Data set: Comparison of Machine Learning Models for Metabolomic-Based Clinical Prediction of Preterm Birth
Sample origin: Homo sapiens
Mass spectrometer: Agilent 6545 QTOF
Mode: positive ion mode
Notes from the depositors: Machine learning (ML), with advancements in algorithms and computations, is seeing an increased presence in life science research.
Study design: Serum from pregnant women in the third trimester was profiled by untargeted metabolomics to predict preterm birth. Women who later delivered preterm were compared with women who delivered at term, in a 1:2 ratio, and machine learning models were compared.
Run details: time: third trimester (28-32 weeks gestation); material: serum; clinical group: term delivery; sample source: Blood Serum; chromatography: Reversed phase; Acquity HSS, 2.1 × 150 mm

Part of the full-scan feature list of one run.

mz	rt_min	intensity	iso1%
177.089	5.67	1.9e3	-
184.207	5.67	1.2e3	-
186.221	5.67	1.0e3	-
191.031	5.67	6.4e2	-
167.117	5.67	5.4e2	-
273.121	5.67	5.9e2	-
234.112	5.68	2.3e3	-
355.127	5.69	6.3e2	-
220.131	5.69	6.8e2	-
142.122	5.70	8.9e2	-
181.120	5.70	7.2e2	-
235.130	5.70	5.7e2	-
269.136	5.70	2.2e3	13
194.081	5.70	1.1e3	-
139.112	5.70	5.4e2	-
494.301	5.71	1.2e3	-
475.206	5.72	8.8e2	33
207.159	5.72	1.9e3	-
267.157	5.72	1.1e3	-
488.342	5.72	5.5e2	-
333.144	5.73	4.2e3	16
144.982	5.74	7.1e2	-
247.153	5.75	5.9e2	-
256.124	5.76	4.2e3	-
253.141	5.76	3.6e3	-
153.127	5.76	1.3e3	-
135.117	5.76	8.3e2	-
227.165	5.77	7.3e2	-
263.185	5.77	6.4e2	-
151.070	5.77	1.2e3	-
463.250	5.77	9.3e2	-
355.126	5.78	9.7e2	-
155.047	5.78	5.3e2	-
301.118	5.78	5.2e2	-
98.984	5.78	1.9e3	-
122.097	5.79	6.0e2	-
315.177	5.79	5.9e2	-
357.188	5.79	3.2e3	15
310.201	5.79	9.7e2	-
309.227	5.80	9.2e2	-
301.162	5.81	6.1e2	-
421.221	5.81	5.3e2	-
123.081	5.81	1.9e3	-
200.129	5.81	1.6e3	-
269.099	5.81	1.1e3	-
265.104	5.81	9.1e2	-
203.105	5.81	8.5e2	-
241.141	5.82	1.9e3	-
314.232	5.82	1.1e3	-
281.135	5.82	8.7e2	-
112.991	5.82	7.7e2	-
300.217	5.82	5.5e2	-
251.089	5.83	2.9e3	15
274.141	5.83	1.5e3	-
296.108	5.83	7.9e2	-
225.110	5.83	7.3e2	-
246.130	5.83	1.1e3	38
311.147	5.83	7.1e2	-
314.149	5.83	6.5e2	-
341.190	5.83	6.0e2	-
301.144	5.84	5.3e2	-
307.158	5.84	3.9e3	-
202.113	5.84	2.8e3	-
343.067	5.84	2.3e3	-
223.048	5.84	2.1e3	-
419.194	5.84	2.0e3	23
281.098	5.84	2.0e3	-
235.092	5.84	2.0e3	-
71.085	5.84	1.7e3	-
229.076	5.84	1.5e3	-
117.091	5.84	1.1e3	-
217.589	5.84	1.1e3	-
273.071	5.84	1.0e3	-
345.158	5.84	8.1e2	-
217.089	5.84	7.2e2	-
331.617	5.84	6.8e2	-
245.047	5.84	6.7e2	-
455.171	5.85	4.0e3	18
425.212	5.85	3.4e3	16
313.148	5.85	3.2e3	31
155.038	5.85	2.1e3	-
403.228	5.85	8.9e2	-
107.966	5.85	8.8e2	-
131.930	5.85	6.6e2	-
231.107	5.85	5.3e2	-
212.098	5.85	3.0e3	23
321.122	5.85	2.7e3	16
297.062	5.85	1.5e3	-
360.057	5.85	1.0e3	-
263.057	5.85	9.8e2	-
324.136	5.85	9.6e2	43
432.163	5.85	7.7e2	-
203.110	5.85	6.9e2	-
469.193	5.85	5.8e2	-
259.100	5.85	5.1e2	-
291.052	5.86	3.7e3	-
219.089	5.86	1.8e3	29
307.659	5.86	1.0e3	31
202.614	5.86	8.1e2	-
332.120	5.86	8.0e2	-
